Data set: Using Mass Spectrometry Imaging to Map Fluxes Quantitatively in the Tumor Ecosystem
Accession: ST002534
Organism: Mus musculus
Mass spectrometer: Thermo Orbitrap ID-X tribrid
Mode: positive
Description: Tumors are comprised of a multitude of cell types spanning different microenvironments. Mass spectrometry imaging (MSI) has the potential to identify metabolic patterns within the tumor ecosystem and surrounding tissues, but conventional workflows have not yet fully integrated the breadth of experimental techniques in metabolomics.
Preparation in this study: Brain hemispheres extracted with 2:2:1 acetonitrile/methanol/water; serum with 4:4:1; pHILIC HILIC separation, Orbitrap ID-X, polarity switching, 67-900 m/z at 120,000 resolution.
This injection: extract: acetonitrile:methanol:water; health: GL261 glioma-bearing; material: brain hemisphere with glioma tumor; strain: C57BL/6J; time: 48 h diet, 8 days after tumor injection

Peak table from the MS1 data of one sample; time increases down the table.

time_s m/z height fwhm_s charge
506 217.998 3.7e3 36 -
506 390.891 3.7e3 38 -
506 240.968 3.4e3 34 -
506 536.885 3.4e3 36 -
508 146.980 7.2e4 29 -
508 123.964 1.3e4 19 -
508 114.091 1.0e4 13 -
508 132.102 5.4e3 17 -
510 212.092 6.0e4 13 1
510 81.044 1.9e4 15 -
510 193.995 1.1e4 42 -
510 115.087 6.7e3 19 -
510 154.086 3.0e3 25 -
510 116.002 2.9e3 21 -
512 130.159 1.4e4 11 -
512 158.154 1.2e4 11 -
512 190.107 1.2e4 19 -
512 83.060 1.1e4 25 -
512 93.045 8.4e3 44 -
512 87.044 7.6e3 8 -
512 88.076 6.5e3 27 -
512 199.180 6.0e3 29 -
512 625.012 4.9e3 11 -
512 239.149 3.1e3 17 -
514 91.029 6.8e4 180 -
514 449.049 3.5e4 9 1
514 173.478 1.8e4 15 -
514 619.996 1.6e4 11 -
514 451.055 1.3e4 9 -
514 452.059 8.2e3 9 -
514 89.060 7.7e3 31 -
514 89.115 7.5e3 31 -
514 447.042 7.4e3 8 -
514 448.045 7.1e3 11 -
514 414.862 5.3e3 46 -
514 551.870 3.3e3 36 -
514 726.830 3.3e3 29 -
514 80.024 2.7e3 27 -
516 132.102 6.1e3 58 -
516 145.985 6.0e3 15 -
516 612.105 5.1e3 8 -
516 220.033 4.4e3 8 -
516 157.028 4.1e3 10 -
516 113.107 3.9e3 32 -
516 204.089 3.3e3 25 -
516 108.081 2.8e3 36 -
518 90.091 1.4e4 30 -
518 131.118 7.1e3 25 -
518 116.071 7.0e3 19 -
518 154.123 4.7e3 77 -
518 219.030 4.3e3 11 -
518 114.055 3.7e3 25 -
518 222.149 3.7e3 84 -
518 147.984 3.5e3 15 -
518 236.950 3.2e3 38 -
518 198.149 3.2e3 17 -
518 129.102 3.1e3 42 -
520 127.087 3.5e3 31 -
520 105.954 3.4e3 71 -
522 95.060 6.5e3 23 -
522 317.015 6.2e3 44 -
522 163.133 5.0e3 35 -
522 257.973 3.9e3 19 -
522 394.883 3.2e3 40 -
522 310.088 3.2e3 8 -
523 552.845 6.4e4 170 -
523 394.891 4.9e4 275 -
523 236.934 7.0e3 50 -
523 311.092 5.1e3 10 -
523 554.849 3.4e3 13 -
523 124.039 3.1e3 36 -
525 411.918 2.0e4 246 -
525 123.964 1.2e4 17 -
525 116.143 7.5e3 23 -
525 123.100 6.6e3 15 -
525 406.146 6.5e3 10 -
525 157.028 4.9e3 10 -
525 126.066 4.4e3 36 -
525 202.968 4.2e3 42 -
525 237.937 4.0e3 46 -
525 124.076 2.8e3 12 -
527 178.975 2.1e4 25 -
527 80.049 1.9e4 35 -
527 130.159 1.6e4 12 -
527 112.051 1.1e4 44 -
527 126.055 3.7e3 48 -
527 90.055 3.7e3 10 -
527 78.009 3.5e3 55 -
527 245.027 3.5e3 8 -
529 522.988 1.1e4 10 -
529 145.134 9.8e3 10 -
529 106.053 6.3e3 35 -
529 273.917 5.1e3 44 -
529 139.123 4.9e3 13 -
529 347.023 4.4e3 10 -
529 553.846 4.4e3 46 -
529 464.884 3.3e3 12 -
531 104.106 1.4e4 12 -
531 329.013 9.9e3 10 -
531 527.034 9.1e3 12 -
531 516.967 4.2e3 10 -
531 698.951 3.3e3 10 -
533 74.096 1.1e4 23 -
533 89.060 6.7e3 13 -
533 270.148 5.5e3 88 -
535 81.045 6.6e4 31 -
535 102.128 6.1e4 133 -
535 74.096 5.0e4 36 -
535 145.134 1.3e4 46 -
535 114.091 9.6e3 27 -
535 116.071 5.9e3 52 -
535 139.123 5.6e3 8 -
535 113.107 4.6e3 23 -
535 772.772 3.2e3 15 -
537 260.197 3.4e4 13 1
537 105.103 1.1e4 17 -
537 87.044 6.9e3 19 -
537 103.075 6.3e3 31 -
537 596.809 3.8e3 25 -
539 212.092 5.7e4 11 -
539 467.092 5.7e4 10 -
539 466.088 4.7e4 10 -
539 471.105 4.4e4 10 -
539 475.118 2.4e4 11 -
539 476.121 1.5e4 10 -
539 262.204 1.3e4 13 -
539 121.086 1.2e4 36 -
539 205.155 6.1e3 8 -
539 640.045 5.4e3 8 -
539 647.069 4.9e3 8 -
541 468.095 7.9e4 10 1
541 472.108 5.7e4 10 -
541 473.112 5.4e4 10 -
541 474.115 3.3e4 10 -
541 470.102 3.2e4 10 -
541 465.085 1.7e4 10 -
541 123.964 1.1e4 15 -
541 649.076 7.2e3 8 -
541 195.123 7.1e3 8 -
541 86.096 3.4e3 15 -
543 322.993 9.8e3 10 -
545 105.104 4.2e4 17 -
545 104.102 2.1e4 10 -
545 340.019 1.2e4 8 -
545 104.100 1.1e4 17 -
545 86.096 9.8e3 19 -
547 173.478 5.2e4 19 -
547 132.077 3.6e4 6 -
547 104.115 1.2e4 15 -
547 104.117 1.1e4 13 -
547 614.773 1.1e4 15 -
547 104.133 1.1e4 15 -
547 104.098 1.0e4 13 -
547 104.080 1.0e4 9 -
547 104.119 9.9e3 13 -
547 100.076 8.6e3 36 -
547 770.765 8.3e3 52 -
547 104.093 7.8e3 15 -
547 206.154 6.9e3 23 -
547 100.112 6.5e3 31 -
547 118.065 4.2e3 62 -
547 104.074 4.2e3 15 -
548 106.111 4.8e4 13 -
548 173.477 4.2e4 17 -
548 104.099 1.9e4 11 -
548 104.097 1.4e4 13 -
548 104.116 1.2e4 13 -
548 88.076 1.0e4 11 -
548 104.114 9.7e3 19 -
548 104.096 8.2e3 13 -
548 104.138 6.4e3 13 -
548 104.076 6.4e3 15 -
548 104.425 5.9e3 15 -
548 100.024 5.3e3 96 -
548 572.850 5.3e3 33 -
550 726.845 2.5e4 166 -
550 750.791 1.9e4 21 -
550 109.076 1.9e4 8 -
550 105.113 1.0e4 17 -
550 141.051 8.6e3 38 -
550 97.991 8.1e3 19 -
550 390.882 7.8e3 31 -
550 86.060 7.2e3 13 -
550 123.080 7.0e3 15 -
550 158.154 7.0e3 9 -
550 96.044 6.5e3 19 -
550 104.126 6.0e3 15 -
550 171.149 4.8e3 53 -
550 592.825 4.6e3 25 -
552 523.998 2.3e4 9 -
552 126.102 2.1e4 11 -
552 90.091 1.7e4 38 -
552 138.091 1.6e4 13 -
552 177.975 1.5e4 23 -
552 115.087 8.4e3 60 -
554 341.004 2.4e4 9 -
554 184.073 1.5e4 13 -
554 80.049 1.5e4 15 -
554 130.159 1.3e4 10 -
554 93.040 1.1e4 23 -
554 393.907 1.0e4 191 -
554 116.143 7.9e3 27 -
554 139.018 7.9e3 73 -
554 236.934 5.8e3 19 -
556 110.071 1.6e4 10 -
556 178.975 1.6e4 15 -
556 104.071 1.4e4 13 -
556 265.112 8.5e3 17 -
556 116.002 4.6e3 13 -
556 529.903 3.6e3 66 -
558 109.076 3.2e4 15 -
558 131.118 9.7e3 44 -
558 308.091 4.5e3 56 -
558 103.131 3.4e3 93 -
558 107.060 3.2e3 72 -
560 126.103 3.7e4 15 -
560 111.055 5.6e3 41 -
562 352.928 4.3e4 45 -
562 158.154 7.8e3 12 -
562 122.071 5.0e3 23 -
562 259.975 4.4e3 17 -
562 244.191 2.7e3 23 -
564 166.086 7.5e3 23 -
564 127.087 3.0e3 105 -
564 154.086 2.7e3 15 -
566 81.045 6.4e4 19 -
566 80.049 1.9e4 12 -
566 178.975 1.4e4 17 -
566 83.060 9.8e3 14 -
566 175.144 9.8e3 8 -
566 176.963 6.6e3 31 -
566 157.028 6.1e3 17 -
566 123.100 6.0e3 10 -
566 132.077 5.7e3 8 -
566 134.118 3.5e3 29 -
566 173.081 3.5e3 8 -
568 202.968 4.2e3 56 -
568 90.021 3.7e3 21 -
570 110.071 1.4e4 31 -
570 792.747 6.5e3 185 -
570 130.050 4.0e3 31 -
570 390.891 3.5e3 64 -
570 111.092 3.5e3 44 -
570 528.887 3.4e3 27 -
570 126.091 2.9e3 19 -
570 238.935 2.9e3 17 -
570 536.885 2.6e3 12 -
571 105.045 1.7e4 40 -
571 86.060 5.2e3 21 -
571 113.107 4.8e3 44 -
571 88.076 4.6e3 10 -
571 148.060 4.1e3 66 -
573 130.159 1.4e4 21 -
573 132.077 6.1e3 12 -
573 188.070 4.5e3 10 -
573 427.378 3.7e3 78 -
573 314.111 3.6e3 91 -
573 97.076 3.5e3 39 -
575 152.071 1.1e4 33 -
575 123.100 6.5e3 14 -
575 123.080 5.2e3 10 -
577 146.980 6.8e4 48 -
577 90.055 3.6e3 23 -
577 193.143 2.7e3 23 -
579 80.049 1.5e4 8 -
579 203.147 1.2e4 15 -
579 369.250 7.2e3 15 -
579 162.009 4.7e3 58 -
579 185.128 4.6e3 12 -
579 629.838 4.0e3 35 -
579 130.966 3.3e3 31 -
579 152.057 3.0e3 31 -
581 79.042 6.5e4 23 -
581 121.086 1.1e4 21 -
581 357.250 7.1e3 15 -
581 164.128 4.3e3 37 -
583 114.066 4.1e4 198 -
583 100.076 7.2e3 23 -
583 83.060 7.1e3 14 -
583 145.985 7.0e3 23 -
583 179.128 3.5e3 17 -
583 120.066 3.2e3 27 -
585 81.045 6.3e4 10 1
585 104.037 1.7e4 35 -
585 112.051 1.1e4 44 -
585 454.858 9.3e3 221 -
585 115.087 8.4e3 19 -
585 103.075 6.2e3 17 -
585 235.913 5.8e3 48 -
585 132.102 5.6e3 33 -
585 88.076 4.8e3 16 -
585 124.076 3.8e3 45 -
585 204.089 3.3e3 124 -
585 133.063 3.1e3 77 -
585 105.070 2.8e3 10 -
587 236.938 7.5e4 283 -
587 74.096 4.1e4 33 -
587 306.082 2.0e4 12 -
587 254.949 1.9e4 227 -
587 130.086 6.2e3 17 -
587 125.107 4.3e3 44 -
587 132.055 3.6e3 37 -
587 118.086 3.4e3 31 -
589 130.159 1.4e4 14 -
589 105.045 1.4e4 29 -
589 612.812 9.0e3 116 -
589 87.044 8.4e3 12 -
589 158.154 7.9e3 25 -
589 494.851 6.4e3 17 -
589 123.080 5.3e3 39 -
589 199.987 4.6e3 47 -
589 138.066 3.0e3 72 -
589 770.809 2.8e3 12 -
591 132.077 1.5e4 12 -
591 330.104 1.4e4 10 -
591 331.107 1.3e4 10 -
591 83.060 7.3e3 8 -
591 131.118 7.1e3 25 -
591 95.060 6.5e3 19 -
591 344.059 5.8e3 10 -
591 327.094 4.6e3 10 -
593 189.157 3.2e4 10 -
593 322.077 2.4e4 10 1
593 332.111 1.1e4 12 -
593 329.100 1.1e4 10 -
593 333.114 9.9e3 10 -
593 328.097 8.3e3 12 -
593 314.915 7.5e3 216 -
593 89.060 6.9e3 19 -
593 84.081 6.6e3 19 -
593 139.123 5.3e3 33 -
593 304.066 4.5e3 8 -
593 195.123 4.1e3 33 -
595 145.134 9.9e3 27 -
595 103.075 5.9e3 10 -
595 203.139 3.4e3 43 -
597 81.044 1.5e4 10 -
597 146.979 1.4e4 19 -
597 130.086 1.1e4 12 -
597 374.909 5.9e3 50 -
599 212.092 4.2e4 47 -
599 104.037 1.2e4 16 -
601 178.975 1.5e4 12 -
601 130.159 1.4e4 19 -
601 188.070 6.2e3 43 -
601 152.071 5.8e3 29 -
601 100.076 5.2e3 8 -
601 116.143 5.1e3 17 -
601 160.097 3.1e3 25 -
602 121.086 1.1e4 18 -
602 87.044 7.8e3 16 -
602 89.060 7.1e3 14 -
602 86.096 5.4e3 16 -
602 123.040 4.2e3 16 -
602 97.991 4.0e3 51 -
602 100.112 3.4e3 8 -
604 177.975 1.2e4 33 -
604 123.100 7.1e3 45 -
604 413.988 3.0e3 12 -
604 110.060 2.8e3 25 -
606 79.042 6.5e4 12 -
606 74.096 5.1e4 19 1
606 83.060 8.6e3 23 -
606 154.061 2.8e3 12 -
608 374.917 7.3e4 287 -
608 550.881 5.3e4 285 -
608 574.827 2.8e4 239 -
608 90.073 7.4e3 10 -
608 199.180 6.0e3 83 -
608 139.123 5.6e3 10 -
608 132.102 5.6e3 17 -
608 93.045 5.3e3 12 -
608 125.071 4.2e3 16 -
608 132.056 3.1e3 39 -
610 72.081 4.7e3 27 -
610 99.055 4.6e3 23 -
610 134.012 3.2e3 76 -
612 112.051 9.7e3 19 -
612 121.086 9.1e3 14 -
612 166.086 8.8e3 10 -
612 86.060 7.1e3 43 -
612 88.067 5.9e3 10 -
612 111.092 3.9e3 51 -
612 90.055 3.3e3 12 -
612 191.139 3.3e3 10 -
612 80.045 3.2e3 43 -
612 107.100 3.1e3 14 -
612 126.091 2.9e3 142 -
614 90.073 1.8e4 12 -
614 93.040 9.5e3 18 -
614 158.154 8.5e3 47 -
614 184.073 8.3e3 35 -
614 103.075 6.6e3 25 -
614 89.070 6.4e3 17 -
614 89.060 6.1e3 8 -
614 102.055 4.3e3 56 -
614 152.092 2.7e3 14 -
616 145.986 6.4e3 31 -
616 170.118 5.5e3 91 -
616 95.060 5.5e3 25 -
